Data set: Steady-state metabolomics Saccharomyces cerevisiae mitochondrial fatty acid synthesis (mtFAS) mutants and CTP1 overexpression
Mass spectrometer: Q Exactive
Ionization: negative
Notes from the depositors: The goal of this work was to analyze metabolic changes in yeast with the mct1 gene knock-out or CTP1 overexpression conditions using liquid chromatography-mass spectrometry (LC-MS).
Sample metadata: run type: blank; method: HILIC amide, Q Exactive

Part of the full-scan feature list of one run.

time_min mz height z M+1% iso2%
1.08 98.956 5.0e6 - - -
1.08 98.025 4.9e6 - - -
1.08 78.959 4.0e6 - - -
1.08 115.921 3.6e6 1 11 -
1.08 96.009 2.7e6 - - -
1.08 96.970 2.3e6 - - -
1.08 111.009 1.7e6 - - -
1.08 87.009 1.6e6 - - -
1.08 99.926 1.6e6 - - -
1.09 135.895 3.0e6 - - -
1.09 162.894 2.5e6 - - -
1.09 82.030 2.3e6 - - -
1.09 158.939 1.6e6 - - -
1.09 132.900 1.4e6 - - -
1.09 128.036 7.3e6 - - -
1.09 194.928 4.7e6 - - -
1.09 257.845 4.4e6 - - -
1.09 180.883 4.2e6 1 10 -
1.09 283.264 3.1e6 1 20 -
1.09 255.233 2.2e6 - - -
1.09 232.883 1.8e6 - - -
1.09 217.003 1.7e6 - - -
1.09 346.056 1.5e6 - - -
1.09 130.088 1.4e6 - - -
1.09 216.909 1.3e6 - - -
1.09 242.850 1.3e6 - - -
1.09 216.854 1.2e6 - - -
1.10 503.162 2.2e6 1 22 -
1.10 82.041 2.1e6 - - -
1.10 82.030 5.4e6 - - -
1.10 138.971 4.7e6 - - -
1.10 191.013 1.2e6 - - -
1.10 108.046 1.2e6 - - -
1.10 127.052 1.2e6 - - -
1.11 190.062 2.3e6 - - -
1.11 122.025 2.0e6 - - -
1.11 99.009 1.4e6 - - -
1.11 75.009 1.3e6 - - -
1.11 86.025 1.2e6 - - -
1.11 124.041 1.2e6 - - -
